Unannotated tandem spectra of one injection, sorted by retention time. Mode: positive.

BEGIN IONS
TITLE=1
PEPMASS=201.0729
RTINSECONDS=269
176.943 4
177.947 6
182.988 11
201.072 100
END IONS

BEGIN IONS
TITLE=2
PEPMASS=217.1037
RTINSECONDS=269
97.992 5
143.126 5
184.003 5
192.976 1
199.004 4
206.037 7
214.914 4
217.104 100
END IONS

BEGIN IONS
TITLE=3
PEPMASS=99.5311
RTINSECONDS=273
79.000 78
88.024 100
97.027 33
END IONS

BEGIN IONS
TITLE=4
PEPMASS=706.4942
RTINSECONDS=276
103.079 15
117.090 10
118.094 2
129.091 5
133.086 4
147.099 4
161.117 5
177.146 3
187.108 3
191.131 3
237.176 3
307.210 3
510.987 2
545.781 3
555.761 3
601.673 3
602.470 3
706.494 100
END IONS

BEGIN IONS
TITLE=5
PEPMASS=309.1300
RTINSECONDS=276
154.971 5
163.144 5
179.110 10
226.077 7
241.197 7
251.072 7
253.085 10
264.890 6
265.851 3
290.164 6
307.187 5
309.131 100
END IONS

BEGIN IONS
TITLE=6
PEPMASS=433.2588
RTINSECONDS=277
89.057 4
103.075 30
117.093 13
133.082 9
134.087 4
161.113 12
165.105 4
180.111 4
187.110 5
191.127 6
203.127 4
209.125 6
224.130 4
285.168 7
398.867 4
430.749 6
431.257 6
433.256 100
END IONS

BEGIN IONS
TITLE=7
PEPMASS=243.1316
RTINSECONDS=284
150.915 21
176.959 26
207.136 18
212.240 23
214.088 20
214.106 17
214.141 21
222.007 33
222.180 24
223.762 22
224.012 20
225.115 26
226.813 17
234.128 69
234.219 29
235.133 29
240.021 30
243.128 100
END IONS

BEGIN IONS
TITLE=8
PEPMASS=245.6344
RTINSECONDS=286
196.116 63
214.115 98
222.008 100
223.121 38
225.117 69
229.107 38
232.134 65
234.122 36
234.959 35
242.113 38
END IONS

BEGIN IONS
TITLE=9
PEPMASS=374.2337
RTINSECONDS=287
135.105 90
141.163 65
209.814 30
219.041 100
233.074 65
256.884 82
312.219 80
315.178 48
319.880 62
321.141 49
324.379 82
329.882 86
335.087 18
340.851 71
355.227 47
357.277 60
368.901 63
374.237 60
END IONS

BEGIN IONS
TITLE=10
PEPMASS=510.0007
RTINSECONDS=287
103.074 26
133.090 25
147.101 19
161.118 17
284.168 16
320.920 15
321.932 18
343.928 14
350.262 18
382.930 20
419.757 15
455.000 15
474.107 16
498.489 40
507.497 100
507.997 32
508.403 19
508.496 18
END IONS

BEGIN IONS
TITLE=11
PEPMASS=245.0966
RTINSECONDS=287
97.996 12
158.068 12
227.161 8
227.934 14
245.098 100
END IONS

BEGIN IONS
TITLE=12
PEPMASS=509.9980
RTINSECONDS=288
87.036 26
150.965 22
165.083 25
175.136 19
236.959 19
245.932 19
246.925 24
249.118 19
330.970 20
385.300 20
482.835 23
483.758 22
498.487 100
506.820 41
507.305 54
507.491 70
507.990 49
508.038 23
END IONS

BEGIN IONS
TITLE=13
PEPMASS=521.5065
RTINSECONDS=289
117.091 69
133.087 41
147.101 30
177.113 56
221.132 45
225.101 30
243.845 37
251.078 36
255.990 31
350.859 31
463.842 32
464.815 34
498.489 92
507.495 100
507.994 44
518.297 31
519.006 36
519.330 38
END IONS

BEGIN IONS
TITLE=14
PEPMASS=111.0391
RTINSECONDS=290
79.016 73
88.022 100
91.026 88
98.020 16
END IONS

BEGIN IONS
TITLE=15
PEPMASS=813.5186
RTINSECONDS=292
87.043 1
103.063 1
103.074 1
475.232 1
505.163 1
509.031 1
577.351 1
590.688 1
658.373 1
766.707 1
777.805 1
784.491 1
809.573 2
810.548 2
811.575 1
813.518 100
END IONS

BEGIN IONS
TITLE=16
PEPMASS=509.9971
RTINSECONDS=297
133.085 26
175.988 17
177.109 34
194.128 20
225.109 16
227.924 16
232.138 16
368.974 19
395.479 25
400.055 14
479.938 14
480.480 19
482.472 14
498.496 56
507.091 20
507.299 14
507.497 100
507.991 19
END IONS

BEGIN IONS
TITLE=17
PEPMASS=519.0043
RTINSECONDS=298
103.076 21
129.092 21
231.058 19
235.084 19
303.926 16
344.961 16
357.880 16
442.480 22
451.491 24
480.481 22
498.490 46
501.864 18
507.496 100
508.005 28
509.902 20
510.997 17
516.500 35
517.015 16
END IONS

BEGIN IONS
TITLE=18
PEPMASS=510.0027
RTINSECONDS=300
87.078 19
123.056 23
147.100 22
177.110 39
187.110 29
191.124 30
231.913 20
247.082 18
311.210 19
337.863 18
398.346 24
413.933 20
422.236 22
437.294 17
498.492 55
498.591 24
498.992 18
507.497 100
END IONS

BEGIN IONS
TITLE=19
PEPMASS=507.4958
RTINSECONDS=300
103.073 26
147.102 20
167.146 10
189.115 11
191.124 11
308.907 14
348.991 11
370.368 10
374.821 10
377.881 13
405.861 13
443.227 12
451.282 10
467.995 13
484.170 15
498.491 46
505.331 16
507.499 100
END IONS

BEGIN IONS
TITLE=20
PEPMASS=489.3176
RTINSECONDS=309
103.076 72
117.091 100
131.067 25
133.085 40
145.114 27
147.103 55
161.118 53
177.113 38
189.099 26
246.139 34
249.100 26
323.205 28
333.800 23
352.237 25
364.228 25
381.242 28
462.929 24
467.810 31
END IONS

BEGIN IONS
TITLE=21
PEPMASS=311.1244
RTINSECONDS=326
142.939 30
160.949 6
192.098 3
242.260 7
251.198 2
251.221 2
291.198 3
299.973 2
300.903 8
309.182 5
311.125 100
END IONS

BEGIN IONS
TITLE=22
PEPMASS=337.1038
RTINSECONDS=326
174.908 14
262.145 52
292.906 100
320.133 47
321.181 65
335.218 77
END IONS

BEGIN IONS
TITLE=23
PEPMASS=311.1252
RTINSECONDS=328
99.085 2
101.062 11
101.081 3
142.941 39
243.173 11
251.909 14
270.922 15
276.198 3
289.013 1
293.207 10
305.140 7
309.241 9
311.127 100
END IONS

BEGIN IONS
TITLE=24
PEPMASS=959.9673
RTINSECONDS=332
171.116 11
254.933 12
386.777 9
437.844 15
447.144 12
472.273 19
552.023 9
650.665 11
666.519 15
713.956 14
725.329 11
773.654 10
790.007 15
822.535 10
825.607 9
829.117 9
861.813 10
959.958 100
END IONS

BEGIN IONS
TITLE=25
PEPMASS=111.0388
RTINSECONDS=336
79.020 60
87.005 100
88.022 54
97.026 13
END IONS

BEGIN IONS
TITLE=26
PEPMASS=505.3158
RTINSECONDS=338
103.076 20
117.089 6
131.072 6
133.088 5
191.129 9
205.140 5
209.124 5
210.851 5
216.136 8
238.143 5
297.189 5
377.220 5
466.839 5
498.528 5
502.320 5
502.818 10
503.336 5
505.313 100
END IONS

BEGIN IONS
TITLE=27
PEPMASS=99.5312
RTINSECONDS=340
82.013 33
88.024 100
97.026 34
END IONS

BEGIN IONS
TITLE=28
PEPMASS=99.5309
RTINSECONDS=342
88.014 22
88.104 7
97.028 69
99.531 100
END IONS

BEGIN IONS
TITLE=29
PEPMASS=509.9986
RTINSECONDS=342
103.077 16
126.099 16
184.084 20
190.950 15
207.059 14
211.940 15
283.180 17
340.897 21
342.934 20
381.108 14
393.195 14
451.480 15
482.287 14
498.495 39
498.751 17
507.492 100
507.989 25
508.497 16
END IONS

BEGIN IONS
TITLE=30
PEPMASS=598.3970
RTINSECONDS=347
103.072 72
106.040 35
117.089 82
131.105 100
133.086 33
147.105 45
177.113 44
187.144 33
205.147 49
235.151 44
262.175 41
364.213 43
474.197 32
513.734 35
546.773 47
562.322 32
592.207 36
595.282 41
END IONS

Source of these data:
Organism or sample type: Homo sapiens
Acquired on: maXis
Material: facial skin swab
Extract: ethanol-water 1:1
Clinical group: healthy
Method: C18 reverse phase, ESI positive, maXis
Project: Shiseido skin samples
Tags: skin, beauty products
